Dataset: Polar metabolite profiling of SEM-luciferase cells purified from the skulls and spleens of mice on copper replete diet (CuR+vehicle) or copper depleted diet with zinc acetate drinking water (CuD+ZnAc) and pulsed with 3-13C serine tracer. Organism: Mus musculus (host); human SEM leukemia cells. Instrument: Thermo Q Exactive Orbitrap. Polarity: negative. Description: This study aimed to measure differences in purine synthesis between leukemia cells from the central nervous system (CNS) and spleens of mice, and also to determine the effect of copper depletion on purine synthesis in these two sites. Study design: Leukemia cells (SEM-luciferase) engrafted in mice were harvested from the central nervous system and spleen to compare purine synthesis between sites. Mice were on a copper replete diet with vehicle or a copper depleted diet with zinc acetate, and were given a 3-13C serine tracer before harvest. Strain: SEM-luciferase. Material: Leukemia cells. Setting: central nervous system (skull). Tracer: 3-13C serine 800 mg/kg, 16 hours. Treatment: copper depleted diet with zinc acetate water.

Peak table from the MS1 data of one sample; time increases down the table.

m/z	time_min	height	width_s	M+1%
448.920	2.83	3.7e6	14	-
95.014	2.83	3.6e6	32	-
854.888	2.83	3.5e6	13	-
426.969	2.83	3.5e6	9	-
379.993	2.83	2.0e6	16	-
110.995	2.83	1.0e6	7	-
404.930	2.83	9.1e5	9	-
121.041	2.83	8.5e5	10	-
162.993	2.83	8.0e5	28	-
490.882	2.85	4.0e6	11	-
260.923	2.85	3.5e6	22	-
156.966	2.85	3.0e6	22	-
168.966	2.85	2.9e6	17	-
209.003	2.85	2.5e6	10	-
216.934	2.85	2.2e6	17	-
187.948	2.85	2.2e6	21	-
167.959	2.85	1.6e6	7	-
80.980	2.85	1.6e6	19	-
109.987	2.85	1.5e6	9	-
183.971	2.85	1.2e6	13	-
81.988	2.85	9.7e5	7	-
172.958	2.85	8.2e5	11	-
115.956	2.85	5.8e5	8	-
302.967	2.87	3.0e6	15	-
111.986	2.87	2.7e6	30	-
287.998	2.87	2.7e6	23	-
199.949	2.87	2.6e6	19	-
120.009	2.87	2.2e6	40	-
139.964	2.87	1.6e6	21	-
155.963	2.87	1.6e6	17	-
293.953	2.87	1.0e6	11	-
426.702	2.87	7.0e5	6	-
194.987	2.87	6.3e5	13	-
430.928	2.89	2.6e6	13	-
125.012	2.89	1.5e6	16	-
137.978	2.89	1.2e6	11	-
856.884	2.89	1.0e6	9	-
167.005	2.91	2.9e6	13	-
172.954	2.91	2.1e6	17	-
79.019	2.91	1.6e6	24	-
825.913	2.91	1.4e6	7	-
127.976	2.91	1.2e6	9	-
372.958	2.91	1.2e6	8	-
106.736	2.91	9.1e5	10	-
384.944	2.93	2.5e6	21	-
181.992	2.93	2.4e6	8	-
124.012	2.93	2.1e6	18	-
97.983	2.93	1.1e6	13	-
456.940	2.93	8.9e5	7	-
262.963	2.93	8.7e5	9	-
618.957	2.94	3.8e6	13	-
109.983	2.94	3.7e6	54	-
290.980	2.94	2.8e6	18	-
322.981	2.94	1.9e6	32	-
116.964	2.94	1.9e6	18	-
258.090	2.96	3.0e6	17	-
185.961	2.96	2.8e6	25	-
83.991	2.96	1.9e6	16	-
335.948	2.96	1.9e6	10	-
190.970	2.98	2.3e6	15	-
84.975	3.00	3.4e6	37	-
226.009	3.00	2.8e6	9	-
198.986	3.00	1.4e6	8	-
143.959	3.02	1.8e6	18	-
154.996	3.06	3.5e6	50	-
110.993	3.06	2.7e6	26	-
108.995	3.06	2.0e6	21	-
218.104	3.08	4.0e6	45	-
169.989	3.08	2.6e6	15	-
721.160	3.08	2.4e6	17	-
232.986	3.10	3.7e6	34	-
198.975	3.10	1.4e6	13	-
197.983	3.12	2.0e6	13	-
138.980	3.14	3.6e6	11	-
139.981	3.14	2.7e6	38	-
261.990	3.14	2.5e6	6	-
176.018	3.14	2.0e6	13	-
576.769	3.15	3.9e6	9	-
395.181	3.15	3.3e6	25	-
170.992	3.15	2.8e6	28	-
214.995	3.19	3.3e6	14	-
197.983	3.21	3.2e6	10	-
154.994	3.23	2.2e6	28	-
218.990	3.25	3.8e6	23	-
170.010	3.25	3.7e6	15	-
195.004	3.25	3.4e6	7	-
176.984	3.25	3.2e6	15	-
173.007	3.27	3.7e6	86	-
178.987	3.27	3.0e6	13	-
184.023	3.29	4.0e6	34	-
243.985	3.29	3.7e6	64	-
247.978	3.29	2.8e6	14	-
241.975	3.29	2.7e6	44	-
105.022	3.29	2.4e6	49	-
262.989	3.31	4.0e6	15	-
259.963	3.31	3.0e6	25	-
229.999	3.33	2.4e6	7	-
168.046	3.37	3.7e6	81	-
94.996	3.37	2.9e6	45	-
192.979	3.38	3.0e6	19	-
156.001	3.38	2.4e6	10	-
257.956	3.40	3.6e6	23	-
205.974	3.44	3.7e6	32	-
141.985	3.46	2.5e6	41	-
220.974	3.48	3.6e6	45	-
189.979	3.48	3.1e6	44	-
230.995	3.48	2.9e6	15	-
91.717	3.48	2.8e6	24	-
258.008	3.48	2.8e6	9	-
202.014	3.48	2.2e6	15	-
263.972	3.50	3.1e6	14	-
246.985	3.54	3.8e6	94	-
202.987	3.56	3.9e6	78	-
98.991	3.56	3.5e6	41	-
178.987	3.58	3.9e6	10	-
170.992	3.61	3.1e6	28	-
205.982	3.61	2.5e6	36	-
150.002	3.61	2.3e6	6	-
395.176	3.63	3.8e6	18	-
394.758	3.67	3.5e6	13	-
153.988	3.71	2.9e6	60	-
219.983	3.75	3.6e6	26	-
257.944	3.75	2.7e6	7	-
247.978	3.77	3.6e6	10	-
194.011	3.79	2.5e6	16	-
200.013	3.80	3.3e6	47	-
109.983	3.80	2.7e6	7	-
156.001	3.82	2.9e6	25	-
139.023	3.84	3.3e6	47	-
198.986	3.86	2.7e6	14	-
184.023	3.88	4.0e6	55	-
178.987	3.92	3.1e6	47	-
247.978	3.94	2.7e6	20	-
813.927	3.94	2.7e6	7	-
230.995	3.94	2.4e6	14	-
176.984	4.02	3.6e6	55	-
129.019	4.02	3.0e6	8	-
138.968	4.02	2.9e6	26	-
198.986	4.02	2.8e6	5	-
88.217	4.02	1.6e6	10	-
192.979	4.03	3.8e6	26	-
382.966	4.05	3.4e6	11	-
205.982	4.05	2.6e6	13	-
428.933	4.07	3.4e6	13	-
189.979	4.09	3.7e6	20	-
205.974	4.11	3.9e6	49	-
88.107	4.13	3.5e6	53	-
91.717	4.15	2.8e6	15	-
261.990	4.15	2.6e6	13	-
325.185	4.17	2.4e6	10	-
169.988	4.21	2.2e6	8	-
91.717	4.23	3.5e6	91	-
170.992	4.23	3.1e6	17	-
220.974	4.23	3.1e6	23	-
214.995	4.23	2.8e6	38	-
92.998	4.24	3.4e6	31	-
139.981	4.24	2.0e6	16	-
241.974	4.26	2.4e6	28	-
138.980	4.28	3.8e6	15	-
153.990	4.28	3.7e6	62	-
197.982	4.28	3.3e6	11	-
219.983	4.28	3.0e6	18	-
194.011	4.28	2.5e6	37	-
173.026	4.28	1.8e6	8	-
259.963	4.30	3.4e6	7	-
120.999	4.32	3.2e6	36	-
232.986	4.32	2.8e6	10	-
395.182	4.34	3.8e6	20	-
126.986	4.34	3.8e6	52	-
202.014	4.34	3.1e6	20	-
152.992	4.34	2.7e6	13	-
205.982	4.34	2.5e6	17	-
277.990	4.36	2.4e6	11	-
123.986	4.38	3.6e6	17	-
88.108	4.38	2.6e6	44	-
78.906	4.38	2.5e6	85	-
141.985	4.40	2.7e6	25	-
109.983	4.40	2.5e6	14	-
228.008	4.42	2.9e6	94	-
230.995	4.44	2.6e6	23	-
394.752	4.46	4.0e6	7	-
395.175	4.46	3.5e6	5	-
189.979	4.46	2.9e6	21	-
218.990	4.47	3.8e6	13	-
247.978	4.47	2.9e6	21	-
263.972	4.47	2.6e6	7	-
262.989	4.49	3.9e6	8	-
94.996	4.49	3.4e6	52	-
212.018	4.49	3.2e6	32	-
232.986	4.49	2.6e6	14	-
92.998	4.49	2.3e6	14	-
105.021	4.49	1.8e6	13	-
302.015	4.49	1.5e6	8	-
168.046	4.51	2.7e6	14	-
283.987	4.51	2.4e6	19	-
179.996	4.51	2.4e6	6	-
164.072	4.51	2.3e6	34	-
108.975	4.51	1.6e6	15	-
138.968	4.53	2.1e6	11	-
335.017	4.55	3.7e6	10	-
